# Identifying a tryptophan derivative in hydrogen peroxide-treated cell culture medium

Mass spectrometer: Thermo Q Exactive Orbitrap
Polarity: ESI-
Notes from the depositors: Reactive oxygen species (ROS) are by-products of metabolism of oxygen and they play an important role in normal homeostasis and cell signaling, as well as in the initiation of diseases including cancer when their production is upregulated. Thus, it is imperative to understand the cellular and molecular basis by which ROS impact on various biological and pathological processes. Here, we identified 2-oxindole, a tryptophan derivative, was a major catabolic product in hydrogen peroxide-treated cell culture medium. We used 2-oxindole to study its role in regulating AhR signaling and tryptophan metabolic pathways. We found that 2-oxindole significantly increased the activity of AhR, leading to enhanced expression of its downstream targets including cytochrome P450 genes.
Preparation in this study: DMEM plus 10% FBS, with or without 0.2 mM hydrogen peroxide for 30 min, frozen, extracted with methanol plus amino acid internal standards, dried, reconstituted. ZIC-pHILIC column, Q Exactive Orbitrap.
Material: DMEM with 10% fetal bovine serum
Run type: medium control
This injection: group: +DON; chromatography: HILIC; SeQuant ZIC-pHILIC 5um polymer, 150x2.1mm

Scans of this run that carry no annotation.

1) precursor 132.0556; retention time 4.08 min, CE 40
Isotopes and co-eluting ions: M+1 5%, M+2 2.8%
132.0557: 500; 105.0448: 353; 91.0291: 650; 81.0444: 483; 67.0290: 1000

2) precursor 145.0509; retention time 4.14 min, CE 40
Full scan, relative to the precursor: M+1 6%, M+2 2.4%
142.1112: 655; 118.0397: 1000; 87.8638: 619; 78.2939: 585; 71.8698: 538

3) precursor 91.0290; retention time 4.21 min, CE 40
91.0287: 179; 75.9612: 96; 74.9896: 1000; 59.9660: 221; 55.9873: 53; 50.0025: 135

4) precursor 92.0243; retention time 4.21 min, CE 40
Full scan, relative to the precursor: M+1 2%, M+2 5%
92.0250: 522; 66.2757: 402; 65.0132: 1000; 61.9071: 374; 61.4864: 368; 56.5674: 417

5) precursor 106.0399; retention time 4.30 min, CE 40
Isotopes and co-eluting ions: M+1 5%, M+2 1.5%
102.1566: 26; 88.3848: 33; 74.5244: 24; 69.8366: 28; 67.3837: 24; 66.0087: 83; 65.0133: 1000; 61.4119: 24

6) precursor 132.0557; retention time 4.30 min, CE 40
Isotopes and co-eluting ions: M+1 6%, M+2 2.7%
106.0399: 553; 91.7726: 564; 74.6281: 486; 65.0135: 1000; 61.8306: 534

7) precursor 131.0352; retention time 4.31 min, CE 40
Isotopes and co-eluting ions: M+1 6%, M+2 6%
131.0351: 1000; 89.0134: 446; 83.9940: 272; 65.0134: 320

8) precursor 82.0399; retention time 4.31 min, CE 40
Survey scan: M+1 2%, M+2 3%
82.0404: 1000

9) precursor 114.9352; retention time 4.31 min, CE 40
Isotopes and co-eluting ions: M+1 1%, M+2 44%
114.9351: 1000; 91.0140: 146

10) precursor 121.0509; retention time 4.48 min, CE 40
121.0516: 1000; 78.2939: 619

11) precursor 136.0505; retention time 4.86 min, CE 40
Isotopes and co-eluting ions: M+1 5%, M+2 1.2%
132.9472: 678; 78.2959: 784; 69.8373: 1000; 62.7735: 780

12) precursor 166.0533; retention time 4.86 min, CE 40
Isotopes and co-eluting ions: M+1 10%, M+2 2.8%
166.0534: 1000; 157.1286: 155; 126.0452: 110; 101.8826: 103; 80.9638: 111; 79.9562: 713

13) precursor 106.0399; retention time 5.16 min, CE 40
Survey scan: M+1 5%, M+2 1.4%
106.0399: 1000; 85.9757: 25; 65.0134: 229; 64.0181: 202

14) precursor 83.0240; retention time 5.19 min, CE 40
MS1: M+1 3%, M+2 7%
83.0241: 1000; 78.2951: 266

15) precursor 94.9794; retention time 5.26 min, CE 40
94.9795: 450; 76.9689: 1000; 73.3305: 24; 53.1393: 29; 51.1735: 26

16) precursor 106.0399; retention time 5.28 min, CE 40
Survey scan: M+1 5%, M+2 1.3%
94.2637: 58; 92.0518: 46; 91.6990: 50; 82.2476: 49; 66.0086: 108; 65.0133: 1000; 60.2121: 53

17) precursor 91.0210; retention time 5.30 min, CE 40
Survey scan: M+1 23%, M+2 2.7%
74.9895: 1000; 59.9662: 262; 57.1296: 85

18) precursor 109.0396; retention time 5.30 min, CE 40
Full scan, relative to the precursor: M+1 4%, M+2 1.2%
105.6358: 407; 73.4817: 385; 67.0289: 1000; 65.4321: 377

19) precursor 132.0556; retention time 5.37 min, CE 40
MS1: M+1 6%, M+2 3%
132.0560: 1000; 91.0292: 616; 70.0171: 447; 67.0289: 707

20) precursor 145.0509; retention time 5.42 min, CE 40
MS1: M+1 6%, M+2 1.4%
132.3310: 1000; 129.8101: 706; 67.9525: 785; 60.0920: 947

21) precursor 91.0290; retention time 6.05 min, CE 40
91.0289: 337; 74.9896: 1000; 59.9661: 278; 50.0023: 249

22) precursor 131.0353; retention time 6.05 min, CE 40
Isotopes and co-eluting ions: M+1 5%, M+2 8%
131.0354: 1000; 109.1507: 175; 89.0133: 440; 65.0134: 319; 51.0137: 183

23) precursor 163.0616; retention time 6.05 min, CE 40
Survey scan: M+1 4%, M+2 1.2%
137.1446: 377; 121.0506: 1000; 115.4441: 366; 57.9902: 427

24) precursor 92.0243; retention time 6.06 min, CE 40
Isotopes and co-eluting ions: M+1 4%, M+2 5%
92.0237: 420; 77.5091: 314; 69.3947: 305; 65.0134: 1000; 51.3077: 299

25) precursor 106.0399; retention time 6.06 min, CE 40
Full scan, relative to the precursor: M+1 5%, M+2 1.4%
96.9349: 29; 94.9740: 25; 66.0086: 108; 65.0133: 1000; 64.9007: 27

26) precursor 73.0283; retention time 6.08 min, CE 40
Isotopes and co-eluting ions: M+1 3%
67.1934: 1000; 51.0683: 828

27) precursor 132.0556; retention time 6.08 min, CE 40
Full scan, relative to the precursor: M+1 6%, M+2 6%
106.0402: 700; 88.9327: 653; 67.9033: 659; 65.0134: 1000; 64.9059: 688

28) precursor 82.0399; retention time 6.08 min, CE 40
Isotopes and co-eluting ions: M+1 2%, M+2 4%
79.0853: 891; 62.6786: 1000; 53.2509: 967

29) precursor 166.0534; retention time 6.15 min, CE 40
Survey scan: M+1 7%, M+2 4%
166.0539: 1000; 82.0850: 110; 79.9562: 739; 62.9027: 103

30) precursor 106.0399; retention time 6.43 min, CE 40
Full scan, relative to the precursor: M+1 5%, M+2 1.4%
106.0399: 1000; 84.0200: 33; 65.0133: 234; 64.0180: 198

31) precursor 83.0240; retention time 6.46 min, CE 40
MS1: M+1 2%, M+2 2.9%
83.0242: 1000; 77.2401: 881; 76.6214: 985; 75.8780: 969; 70.8037: 822; 53.6978: 991; 52.6388: 830

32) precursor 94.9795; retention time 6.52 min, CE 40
94.9795: 505; 76.9689: 1000; 52.6311: 20

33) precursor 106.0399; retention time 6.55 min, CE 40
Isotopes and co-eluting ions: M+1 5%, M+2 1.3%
66.8766: 43; 66.0086: 55; 65.0133: 1000; 51.6926: 49

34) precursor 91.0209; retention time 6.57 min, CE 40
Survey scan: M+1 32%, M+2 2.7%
77.9678: 96; 74.9896: 1000; 59.9662: 208; 50.0025: 110

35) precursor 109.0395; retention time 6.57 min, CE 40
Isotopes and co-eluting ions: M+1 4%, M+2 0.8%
67.0290: 1000; 63.0195: 413; 53.0458: 422

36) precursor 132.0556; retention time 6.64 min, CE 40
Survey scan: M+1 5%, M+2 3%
132.0553: 523; 105.0443: 400; 91.0290: 1000; 67.0291: 692; 55.0851: 282

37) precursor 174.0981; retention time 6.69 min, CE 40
174.0978: 744; 156.0746: 1000; 75.0118: 283; 71.0964: 109

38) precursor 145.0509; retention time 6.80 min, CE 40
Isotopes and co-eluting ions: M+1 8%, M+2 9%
134.0223: 353; 118.0400: 1000; 81.7198: 333; 55.3502: 342; 52.0156: 332

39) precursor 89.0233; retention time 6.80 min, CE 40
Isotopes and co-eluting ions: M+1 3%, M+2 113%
89.0233: 1000; 61.3367: 646; 55.5568: 577

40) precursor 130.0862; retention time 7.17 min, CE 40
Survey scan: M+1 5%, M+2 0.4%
130.0860: 1000; 72.9825: 147; 69.8367: 145; 50.6247: 148

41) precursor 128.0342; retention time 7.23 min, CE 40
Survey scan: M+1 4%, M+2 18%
128.0342: 1000; 90.4281: 184; 87.0112: 206; 84.9497: 185

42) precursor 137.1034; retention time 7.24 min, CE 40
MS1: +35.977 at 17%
137.1036: 1000; 96.0992: 194; 67.0413: 181; 59.0653: 164

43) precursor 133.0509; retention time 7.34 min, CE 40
133.0509: 1000; 125.3001: 74; 124.9069: 63; 88.3852: 87; 54.4832: 61; 53.5221: 70

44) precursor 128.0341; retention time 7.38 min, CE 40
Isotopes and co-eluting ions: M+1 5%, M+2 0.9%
115.4429: 735; 113.8646: 849; 78.2939: 891; 72.1395: 776; 68.3688: 671; 51.3079: 1000

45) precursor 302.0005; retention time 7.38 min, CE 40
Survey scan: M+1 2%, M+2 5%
217.3575: 1000; 164.2832: 177; 97.9697: 152; 93.8782: 177; 74.8139: 161; 74.6989: 148; 64.0488: 157

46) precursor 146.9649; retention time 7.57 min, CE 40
104.6341: 92; 88.3867: 110; 69.8354: 76; 63.1190: 75; 62.1242: 68; 61.9872: 1000; 56.5504: 78

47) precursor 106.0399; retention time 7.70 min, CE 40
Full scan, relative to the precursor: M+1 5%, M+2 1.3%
106.0399: 1000; 74.2675: 53; 74.1263: 64; 65.0133: 141; 64.0181: 196

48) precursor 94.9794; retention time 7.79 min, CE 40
94.9795: 511; 76.9689: 1000

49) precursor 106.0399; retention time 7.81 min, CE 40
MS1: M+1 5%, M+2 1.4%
104.5224: 69; 98.9482: 70; 78.2937: 87; 66.0085: 97; 65.0133: 1000; 59.5273: 88

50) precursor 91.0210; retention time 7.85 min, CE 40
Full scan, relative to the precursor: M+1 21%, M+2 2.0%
88.4406: 85; 82.8575: 103; 74.9896: 1000; 67.5326: 95; 59.9662: 258

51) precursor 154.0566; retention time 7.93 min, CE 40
137.9270: 922; 134.3025: 1000; 114.7813: 938; 97.5499: 935

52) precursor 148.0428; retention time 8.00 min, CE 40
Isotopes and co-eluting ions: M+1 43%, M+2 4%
141.6681: 1000; 124.6732: 995; 114.3585: 961; 68.5481: 917

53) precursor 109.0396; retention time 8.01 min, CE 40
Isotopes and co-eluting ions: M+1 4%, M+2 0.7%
109.0398: 454; 67.0289: 1000; 58.0285: 483

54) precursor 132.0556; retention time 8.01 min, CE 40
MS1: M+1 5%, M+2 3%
132.0556: 841; 124.8766: 459; 112.1141: 594; 111.9076: 612; 91.0291: 943; 70.9203: 498; 67.0291: 1000

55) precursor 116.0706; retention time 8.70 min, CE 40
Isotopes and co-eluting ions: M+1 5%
116.0706: 1000; 113.1282: 225; 89.8178: 216; 88.2560: 213; 65.7424: 221

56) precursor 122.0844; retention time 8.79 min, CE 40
122.0846: 1000; 81.8410: 407; 69.8397: 459; 57.6372: 324

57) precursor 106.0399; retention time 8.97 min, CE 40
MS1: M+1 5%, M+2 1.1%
106.0398: 1000; 82.8845: 122; 65.0135: 254; 64.0182: 225

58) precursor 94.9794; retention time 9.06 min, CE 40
94.9794: 515; 76.9688: 1000

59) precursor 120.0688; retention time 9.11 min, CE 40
120.0686: 1000; 84.9051: 220; 82.0893: 256; 50.0041: 239

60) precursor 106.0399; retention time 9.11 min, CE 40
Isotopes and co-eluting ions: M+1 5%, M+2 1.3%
83.5214: 228; 65.0133: 1000
